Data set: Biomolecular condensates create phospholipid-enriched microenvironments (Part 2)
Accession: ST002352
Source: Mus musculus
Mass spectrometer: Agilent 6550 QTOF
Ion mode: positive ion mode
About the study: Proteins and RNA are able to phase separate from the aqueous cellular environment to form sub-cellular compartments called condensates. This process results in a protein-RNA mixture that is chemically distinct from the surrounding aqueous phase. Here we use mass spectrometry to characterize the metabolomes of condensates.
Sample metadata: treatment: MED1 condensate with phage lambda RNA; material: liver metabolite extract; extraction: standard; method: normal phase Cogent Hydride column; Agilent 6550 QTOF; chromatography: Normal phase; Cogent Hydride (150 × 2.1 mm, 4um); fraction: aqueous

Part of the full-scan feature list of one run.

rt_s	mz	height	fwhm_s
16	332.2	7.2e2	5
17	202.1	2.8e3	15
17	251.2	2.5e3	8
17	243.2	2.0e3	12
17	173.1	1.7e3	13
17	183.2	1.5e3	9
17	443.4	1.4e3	9
17	374.3	1.3e3	13
17	368.4	1.3e3	13
17	481.4	1.1e3	17
17	465.4	1.1e3	21
17	200.2	1.1e3	7
17	206.2	9.1e2	8
17	433.3	9.0e2	10
17	282.2	9.0e2	9
17	442.4	8.8e2	9
17	290.2	7.4e2	19
17	276.2	7.0e2	10
17	277.2	7.0e2	10
17	525.5	6.8e2	14
18	351.3	1.7e3	6
19	223.2	2.0e3	6
19	349.3	1.0e3	6
19	149.1	8.7e2	8
20	158.2	5.6e3	6
20	265.2	1.7e3	7
20	440.4	1.6e3	4
20	439.4	1.5e3	25
20	307.3	1.1e3	8
20	481.4	8.8e2	11
21	264.2	2.0e3	7
21	445.3	1.0e3	12
21	417.3	8.0e2	12
21	170.1	7.1e2	6
21	252.2	6.8e2	16
22	181.1	2.1e3	11
22	299.2	1.9e3	13
22	510.5	1.7e3	11
22	357.3	1.2e3	8
22	479.5	1.2e3	14
22	323.3	7.4e2	6
22	377.3	7.1e2	6
23	222.1	2.5e3	26
23	130.2	2.4e3	15
23	125.1	2.2e3	8
23	312.3	1.3e3	10
23	425.4	1.1e3	6
23	554.5	8.6e2	14
23	401.3	8.3e2	10
23	303.2	7.1e2	7
24	185.2	5.5e3	8
24	143.1	3.2e3	26
24	209.2	2.6e3	10
24	309.3	2.6e3	6
24	353.3	2.6e3	5
24	121.1	2.1e3	18
24	379.3	1.7e3	19
24	454.5	1.5e3	11
24	427.4	1.4e3	13
24	444.4	1.3e3	14
24	360.3	1.2e3	15
24	359.3	1.1e3	8
24	218.2	1.1e3	25
24	429.4	1.1e3	16
24	235.2	1.1e3	14
24	442.4	1.1e3	14
24	540.5	9.9e2	12
24	196.1	9.7e2	26
24	396.4	9.7e2	12
24	268.2	9.5e2	12
24	430.3	9.3e2	24
24	221.2	9.2e2	12
24	568.5	9.2e2	19
24	81.1	8.9e2	14
24	403.3	8.8e2	9
24	307.3	8.2e2	9
24	363.3	7.8e2	6
24	479.5	7.7e2	13
24	338.3	7.7e2	11
24	274.2	7.4e2	13
24	291.2	7.2e2	8
25	428.4	1.4e3	28
25	194.1	1.0e3	20
25	239.2	8.3e2	14
25	275.2	7.3e2	9
25	447.3	6.2e2	7
26	391.3	3.8e3	4
26	256.2	2.1e3	6
26	337.3	1.6e3	7
26	343.3	1.4e3	10
26	211.2	1.3e3	8
26	521.5	6.5e2	7
27	482.5	1.1e3	9
27	566.5	9.4e2	12
27	209.2	9.3e2	5
27	483.5	8.7e2	8
27	357.4	7.1e2	6
28	91.1	1.6e3	7
28	155.1	1.2e3	8
28	421.4	9.0e2	11
29	158.2	5.1e3	9
29	197.2	2.4e3	7
29	139.1	2.4e3	4
29	440.4	1.5e3	7
29	307.3	1.1e3	4
29	181.2	9.6e2	6
29	455.4	9.0e2	9
29	190.1	9.0e2	8
29	622.6	5.5e2	7
30	360.3	1.2e3	9
30	226.2	1.0e3	14
30	486.4	8.4e2	8
30	291.2	6.7e2	4
30	481.5	6.2e2	8
31	510.5	1.4e3	6
31	423.4	1.2e3	10
31	149.1	1.0e3	13
31	282.2	8.6e2	6
31	512.5	8.0e2	6
31	295.3	5.8e2	5
32	437.4	7.8e2	11
36	136.1	3.6e4	17
36	327.2	3.0e4	5
36	118.1	3.0e4	18
36	127.1	2.9e4	7
36	675.1	2.6e4	4
36	400.3	2.5e4	8
36	342.2	2.5e4	42
36	171.1	1.9e4	29
36	223.1	1.9e4	43
36	167.1	1.8e4	17
37	353.3	3.7e4	6
37	966.2	3.5e4	4
37	132.1	3.5e4	22
37	344.0	3.4e4	7
37	330.3	3.4e4	7
37	633.1	3.3e4	5
37	195.1	3.3e4	4
37	316.2	2.5e4	4
37	465.1	2.5e4	11
37	302.0	2.4e4	7
37	377.1	2.3e4	9
37	177.1	2.3e4	18
37	385.3	2.2e4	23
37	147.1	2.1e4	7
37	384.0	2.1e4	16
37	288.2	2.0e4	6
37	249.1	1.9e4	23
37	242.2	1.9e4	42
37	217.1	1.8e4	19
37	406.0	1.8e4	10
37	412.4	1.7e4	42
37	426.4	1.6e4	6
37	251.2	1.6e4	39
37	191.1	1.4e4	21
37	623.2	1.3e4	12
37	983.1	1.3e4	13
37	224.1	1.3e4	6
37	427.4	1.3e4	8
37	440.4	1.2e4	6
37	288.0	1.2e4	12
37	153.1	1.1e4	14
37	356.4	1.1e4	11
37	205.1	1.1e4	5
38	339.3	3.5e4	5
38	358.3	2.7e4	5
38	279.2	1.3e4	9
38	242.1	1.2e4	40
38	365.3	1.1e4	7
38	147.1	9.1e3	8
38	143.1	8.9e3	5
39	181.1	3.2e4	6
39	360.3	3.0e4	7
39	125.1	2.6e4	22
39	230.2	2.1e4	6
39	174.1	1.8e4	40
39	173.1	1.8e4	41
39	304.2	1.6e4	6
39	676.1	1.3e4	15
39	259.1	1.1e4	12
39	580.1	9.9e3	15
40	332.2	2.8e4	10
40	272.2	2.7e4	16
40	137.1	2.0e4	17
40	647.1	1.9e4	16
40	281.2	1.8e4	12
40	155.1	1.4e4	7
40	283.2	1.3e4	41
40	580.1	1.1e4	13
40	551.1	1.1e4	12
40	385.1	1.1e4	15
41	145.1	2.9e4	41
41	202.1	2.4e4	17
41	567.0	1.4e4	11
41	400.1	1.2e4	14
41	297.2	1.2e4	9
41	440.4	1.2e4	15
41	331.1	1.0e4	12
41	481.5	1.0e4	11
41	342.2	9.4e3	8
